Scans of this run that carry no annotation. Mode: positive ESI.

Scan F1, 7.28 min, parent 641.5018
85.107:10 89.063:61 99.119:8 127.152:8 133.090:100 134.095:10 175.102:9 177.117:45 221.145:19 315.300:9 638.429:9 639.416:66 639.905:22 641.498:10

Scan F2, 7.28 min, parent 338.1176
181.044:38 183.084:30 205.097:22 207.062:43 225.077:23 233.077:43 249.124:48 251.089:58 277.104:100 296.198:22 303.121:21 318.217:60 321.130:21 338.118:60

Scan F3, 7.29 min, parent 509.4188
85.104:16 89.062:75 133.089:100 134.093:10 144.083:8 177.116:44 207.056:7 251.087:11 289.171:16 327.209:14 333.198:14 377.228:12 483.799:7 507.343:92

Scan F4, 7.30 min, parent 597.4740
89.063:53 113.138:9 133.090:100 149.065:11 163.080:13 177.118:48 183.216:8 233.084:33 315.301:8 381.105:36 428.281:8 479.182:19 595.388:51 595.875:10

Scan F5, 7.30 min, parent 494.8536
85.104:21 89.064:41 124.084:16 133.090:100 144.082:21 146.098:16 177.116:45 277.103:16 333.201:19 371.254:13 472.309:28 492.314:40 492.811:15 493.347:14

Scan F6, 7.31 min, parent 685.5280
85.103:11 89.063:49 117.095:10 133.090:100 134.096:11 175.102:8 177.116:57 183.221:10 355.291:10 682.425:7 682.926:9 683.424:41 683.934:19 685.525:9

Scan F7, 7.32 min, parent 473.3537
89.064:1 109.067:1 133.089:3 177.115:1 207.062:1 251.089:1 277.103:1 289.175:1 333.194:1 450.286:1 450.802:1 470.297:1 473.357:100

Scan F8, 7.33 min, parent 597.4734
85.104:13 89.063:52 113.136:8 117.095:7 133.089:100 149.062:9 177.118:47 183.218:9 221.144:7 233.084:20 271.272:8 381.105:19 595.385:26 595.878:12

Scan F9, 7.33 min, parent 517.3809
85.105:1 89.063:2 133.089:2 144.079:1 177.118:2 262.133:1 333.194:1 375.210:1 494.314:1 514.334:2 514.827:2 515.327:2 515.378:4 517.385:100

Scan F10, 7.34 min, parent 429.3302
89.063:3 102.071:1 105.038:1 133.091:2 161.068:1 207.058:2 233.080:1 251.090:1 277.104:1 365.153:1 406.266:2 409.184:1 427.315:1 429.331:100

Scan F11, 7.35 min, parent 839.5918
133.091:1 836.648:1 837.576:1 839.593:100

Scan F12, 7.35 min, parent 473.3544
80.058:1 89.063:3 133.091:3 166.095:1 177.118:2 233.076:1 289.171:2 428.282:1 450.300:2 450.802:2 471.341:2 473.357:100

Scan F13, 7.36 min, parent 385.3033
149.057:2 161.070:2 183.084:2 189.047:1 207.058:8 233.077:3 251.087:7 277.103:7 293.148:3 303.113:1 321.127:2 362.241:5 362.745:5 385.304:100

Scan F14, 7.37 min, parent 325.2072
207.020:5 269.143:11 325.208:100

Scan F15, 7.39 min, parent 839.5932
501.279:1 836.643:1 837.585:1 839.593:100

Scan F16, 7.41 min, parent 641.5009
89.064:6 127.151:2 133.090:16 177.116:7 183.216:2 325.208:100 326.212:16 327.216:3 337.114:67 338.117:13 639.430:2

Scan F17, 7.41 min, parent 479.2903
89.063:13 133.090:17 137.003:43 177.116:11 191.016:20 201.001:11 219.012:100 220.018:9 237.024:13 283.183:9 293.086:13 476.321:18 476.820:8 477.332:13

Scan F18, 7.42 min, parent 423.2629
134.988:11 152.999:44 162.984:32 180.995:100 181.998:5 199.005:18 237.058:6

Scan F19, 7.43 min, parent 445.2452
179.073:4 259.041:4 315.105:5 333.116:3 389.181:7 443.347:100 445.245:18

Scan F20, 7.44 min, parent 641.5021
85.104:3 89.062:14 117.096:3 133.090:27 177.118:15 183.215:3 325.208:100 326.210:12 327.213:3 337.114:69 338.117:9 428.285:16 428.783:10 639.398:3

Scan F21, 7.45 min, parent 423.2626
134.988:11 152.999:49 162.984:35 180.995:100 181.998:5 199.006:17 237.059:4

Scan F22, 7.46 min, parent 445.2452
179.073:5 259.041:5 315.105:6 333.117:4 389.181:9 443.347:100 445.245:18

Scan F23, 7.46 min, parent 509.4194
71.091:14 85.106:17 89.062:87 113.138:12 133.089:100 177.118:28 296.200:87 296.701:19 327.210:14 367.095:13 397.180:17 441.167:31 442.173:11 507.324:13

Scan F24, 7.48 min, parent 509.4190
85.105:17 89.063:97 133.089:100 134.094:9 177.117:32 274.186:8 283.184:14 296.201:50 296.702:19 327.215:11 367.092:11 397.182:11 441.167:18 507.337:18

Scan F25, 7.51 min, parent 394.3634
89.063:100 133.089:89 148.045:23 151.101:30 195.129:84 210.978:24 251.087:28

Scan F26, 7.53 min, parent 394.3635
85.105:25 89.063:96 133.089:100 151.099:20 195.127:72 207.023:22

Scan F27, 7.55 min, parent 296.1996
119.004:9 145.019:12 161.069:27 163.028:7 181.041:12 183.084:24 189.046:8 205.096:21 207.059:32 225.071:7 233.073:19 251.087:26 277.102:22 296.200:100

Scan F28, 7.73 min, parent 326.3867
186.226:17 187.231:2 326.386:100

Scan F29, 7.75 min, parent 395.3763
81.072:21 105.073:19 107.088:16 119.090:14 121.104:19 131.088:25 133.103:46 145.105:100 147.120:37 157.105:19 159.120:78 173.137:21 185.138:13 395.378:56

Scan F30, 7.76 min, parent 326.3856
184.212:2 186.226:17 187.227:2 197.017:1 215.031:1 326.386:100

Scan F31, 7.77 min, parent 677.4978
337.113:27 338.117:4 365.078:1 365.145:54 366.147:10 631.404:2 675.483:2 677.496:100

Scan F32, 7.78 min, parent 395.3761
81.073:21 95.089:22 105.070:21 107.090:34 119.088:22 131.087:25 133.106:32 145.105:100 147.120:44 159.119:76 161.136:25 173.138:33 199.155:30 395.378:54

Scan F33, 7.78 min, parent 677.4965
337.113:32 338.116:9 365.072:2 365.144:71 366.146:12 367.151:2 675.468:2 677.497:100

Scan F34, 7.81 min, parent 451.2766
89.063:3 133.091:4 205.167:6 233.162:4 395.221:8 435.330:3 448.283:4 448.328:4 451.276:100

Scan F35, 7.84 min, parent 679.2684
337.112:59 338.114:12 365.145:100 366.150:30 367.151:4 677.495:95

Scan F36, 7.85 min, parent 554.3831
89.060:3 133.088:3 551.311:3 551.388:5 551.658:3 552.368:4 554.383:100

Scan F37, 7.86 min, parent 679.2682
337.112:45 338.116:10 365.145:92 366.147:22 367.148:3 677.496:100

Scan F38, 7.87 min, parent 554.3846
447.307:3 551.339:4 551.396:4 551.657:3 551.868:2 552.366:2 552.402:2 554.384:100

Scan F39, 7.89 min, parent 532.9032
233.111:5 530.371:4 531.395:100

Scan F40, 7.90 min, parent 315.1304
105.036:35 106.040:3 149.063:100 150.066:14

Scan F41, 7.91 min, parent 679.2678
337.111:48 338.115:9 339.116:2 365.144:100 366.147:19 367.149:4 677.496:49

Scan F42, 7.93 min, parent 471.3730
113.026:5 437.347:9 453.349:5 471.377:100

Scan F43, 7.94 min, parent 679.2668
337.112:52 338.114:13 365.144:100 366.147:22 367.147:3 677.496:39

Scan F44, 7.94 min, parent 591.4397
411.371:100 412.375:34 413.377:4 429.383:4 589.442:60

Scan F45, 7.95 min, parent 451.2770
449.312:100 451.275:12

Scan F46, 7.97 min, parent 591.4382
317.180:3 393.359:3 411.370:100 412.375:39 413.375:8 429.381:5 589.441:73 591.442:4

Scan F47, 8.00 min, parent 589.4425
175.116:1 317.169:2 411.371:36 412.373:11 413.381:2 429.386:1 587.410:2 589.442:100

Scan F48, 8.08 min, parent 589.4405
157.105:2 317.176:2 395.210:2 411.370:50 412.376:14 413.384:2 429.375:2 586.368:2 587.309:2 587.396:3 587.433:3 589.442:100

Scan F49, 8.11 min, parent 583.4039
125.099:2 133.088:2 177.112:2 483.380:2 580.393:2 581.307:2 581.400:2 581.455:2 583.406:100

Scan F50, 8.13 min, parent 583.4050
133.095:2 267.163:3 337.112:2 483.376:4 580.398:2 581.391:2 583.404:100

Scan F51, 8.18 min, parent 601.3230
179.072:11 259.039:14 315.102:35 316.106:4 443.190:4 471.185:10 499.252:11 500.256:3 501.266:4 527.248:13 528.252:5 545.258:14 546.264:4 601.323:100

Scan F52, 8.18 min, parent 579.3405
152.998:5 162.983:8 180.993:39 199.004:9 216.993:9 219.009:8 235.004:33 237.057:9 244.989:20 263.000:100 264.001:9 319.065:14 375.128:5 449.201:7

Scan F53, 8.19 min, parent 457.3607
149.062:4 153.021:3 171.033:3 199.027:13 217.040:3 421.356:3 422.361:2 437.355:2 455.359:3 457.361:100

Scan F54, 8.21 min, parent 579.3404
152.997:5 162.982:7 180.993:43 199.004:9 216.993:6 219.010:7 235.004:31 237.057:7 244.989:17 263.000:100 264.004:9 319.064:14 375.129:5 449.203:8

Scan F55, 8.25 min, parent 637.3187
147.120:6 239.051:3 337.029:22 338.034:3 393.094:34 394.098:6 469.128:4 525.191:29 526.194:9 581.254:100 582.257:29 583.262:8 637.318:38

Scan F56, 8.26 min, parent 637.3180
147.119:8 239.051:4 295.114:2 337.030:26 338.035:3 393.094:36 394.098:5 469.127:6 525.190:33 526.195:10 581.253:100 582.257:29 583.259:7 637.317:38

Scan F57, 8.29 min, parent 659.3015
136.056:3 601.322:3 657.457:13 659.300:100

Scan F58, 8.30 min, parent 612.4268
180.995:3 269.141:3 315.100:2 315.168:2 317.175:5 337.108:3 389.182:2 609.414:3 609.927:4 610.424:3 612.425:100

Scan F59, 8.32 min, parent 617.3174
259.037:12 269.142:24 315.103:27 331.958:11 393.979:20 415.978:13 455.994:18 476.000:24 478.000:37 540.017:100 558.031:38 561.256:12 613.934:12 617.318:99

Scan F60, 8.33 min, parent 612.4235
117.090:1 180.993:2 269.142:2 315.104:2 317.173:2 389.182:2 561.257:2 609.351:3 609.414:3 609.921:2 612.424:100

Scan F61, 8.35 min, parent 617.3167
269.143:22 315.101:26 331.958:10 389.176:17 393.978:14 413.984:13 415.980:14 455.992:17 476.001:23 477.999:37 540.017:77 558.023:25 613.930:12 617.317:100

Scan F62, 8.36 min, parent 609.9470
117.092:57 283.266:61 337.111:76 607.420:100 608.420:68

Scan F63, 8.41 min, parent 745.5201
337.115:2 742.482:1 743.527:2 745.518:100

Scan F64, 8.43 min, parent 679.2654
309.283:9 310.288:3 337.112:47 338.116:11 365.142:100 366.145:24 367.147:3 676.481:3 677.467:3

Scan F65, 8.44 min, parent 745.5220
337.114:3 743.500:4 745.521:100

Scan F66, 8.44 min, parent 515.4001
513.345:3 515.402:100

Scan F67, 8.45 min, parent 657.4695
310.300:1 337.110:2 655.449:2 657.466:100

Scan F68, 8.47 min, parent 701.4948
337.111:4 365.142:3 699.468:5 701.492:100

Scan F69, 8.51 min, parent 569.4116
311.301:3 368.358:14 369.360:3 567.388:3 567.875:3 569.411:100

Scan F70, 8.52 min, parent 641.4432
325.202:11 326.212:2 337.113:9 621.425:2 638.420:2 639.404:2 639.445:3 641.445:100

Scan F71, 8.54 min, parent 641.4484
305.159:1 325.203:7 326.208:1 337.111:4 389.221:1 639.357:1 639.409:2 641.446:100

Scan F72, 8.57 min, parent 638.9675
117.092:20 175.137:21 233.178:33 313.209:21 325.170:19 325.202:100 337.109:77 338.112:29 447.296:44 505.346:25 563.383:27 635.460:23 636.402:20

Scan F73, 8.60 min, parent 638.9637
117.093:41 325.203:100 337.113:92 338.110:26 389.262:25 447.300:24 635.444:24 636.406:19 637.351:22 637.442:35

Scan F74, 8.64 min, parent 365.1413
243.103:12 365.142:100

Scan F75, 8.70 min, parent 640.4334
283.273:4 325.206:11 326.206:3 337.113:8 637.358:4 637.437:5 640.438:100

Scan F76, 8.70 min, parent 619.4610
331.957:7 351.965:6 353.961:4 393.977:18 413.984:11 415.982:12 455.992:15 457.988:5 476.000:24 477.996:30 540.014:100 541.020:9 558.024:29 617.468:22

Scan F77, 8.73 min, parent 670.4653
325.207:2 365.144:4 447.298:2 667.419:4 667.522:3 668.425:3 668.531:2 670.466:100

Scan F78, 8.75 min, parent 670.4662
175.136:1 325.203:1 337.107:1 365.146:2 389.256:2 447.298:1 563.382:1 667.419:4 667.531:2 668.414:2 668.508:1 670.466:100

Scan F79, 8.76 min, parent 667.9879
175.138:78 186.127:75 215.149:56 325.204:85 365.139:67 389.253:63 390.256:67 505.336:79 665.442:100 665.509:71

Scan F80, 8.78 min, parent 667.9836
175.137:76 215.145:61 233.180:50 313.201:83 325.207:55 331.217:50 337.111:62 365.133:100 389.258:63 447.301:81 505.343:55 563.379:65 665.430:73 666.460:49

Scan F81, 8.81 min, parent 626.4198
477.999:2 479.000:3 541.020:11 559.032:3 622.040:4 623.042:100 623.389:3 624.042:22 626.422:15

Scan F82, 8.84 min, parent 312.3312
88.078:11 95.050:3 105.036:23 149.061:64 270.284:3 312.330:100

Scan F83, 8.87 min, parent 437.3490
133.099:2 135.083:2 137.132:2 149.097:3 161.136:2 177.165:2 213.131:2 235.169:4 287.241:5 419.337:3 423.362:2 437.349:100

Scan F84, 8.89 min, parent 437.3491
109.101:5 121.102:5 149.094:4 163.149:5 175.152:4 177.165:6 189.168:9 215.184:5 233.190:6 235.175:7 287.243:18 301.266:6 303.236:6 437.347:100

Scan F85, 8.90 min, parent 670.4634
115.077:3 197.012:6 215.022:4 325.202:5 337.106:3 365.144:4 447.298:3 667.417:5 667.527:3 668.358:3 668.433:6 670.464:100

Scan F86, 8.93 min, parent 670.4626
197.008:8 215.020:6 325.206:5 365.138:11 667.404:12 667.516:5 668.422:10 668.945:9 670.462:100

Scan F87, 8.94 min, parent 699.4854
175.138:1 186.127:1 337.110:2 389.262:1 401.235:1 505.338:2 621.423:1 679.461:1 697.492:1 699.486:100

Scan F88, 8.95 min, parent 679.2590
108.088:3 115.078:3 117.094:6 157.123:2 175.135:6 337.109:50 338.113:9 365.140:100 366.144:23 367.140:3 677.398:3 677.469:3

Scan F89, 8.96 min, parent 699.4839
117.095:1 157.109:1 175.132:1 186.126:1 233.181:1 337.112:1 389.259:2 401.235:1 447.301:2 505.332:1 563.387:1 621.412:1 679.467:1 699.486:100

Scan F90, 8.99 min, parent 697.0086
115.078:45 117.092:50 157.106:54 175.135:70 186.125:46 337.107:68 389.255:52 447.297:98 505.346:62 563.383:98 564.385:44 621.425:67 693.466:100 694.472:47

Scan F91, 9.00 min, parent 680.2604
87.045:4 99.081:3 108.088:6 115.077:3 117.093:7 157.123:3 175.134:5 233.181:3 337.108:43 338.113:10 365.141:100 366.145:20 367.149:5 677.432:2

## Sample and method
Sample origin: Homo sapiens
Instrument: maXis
Preparation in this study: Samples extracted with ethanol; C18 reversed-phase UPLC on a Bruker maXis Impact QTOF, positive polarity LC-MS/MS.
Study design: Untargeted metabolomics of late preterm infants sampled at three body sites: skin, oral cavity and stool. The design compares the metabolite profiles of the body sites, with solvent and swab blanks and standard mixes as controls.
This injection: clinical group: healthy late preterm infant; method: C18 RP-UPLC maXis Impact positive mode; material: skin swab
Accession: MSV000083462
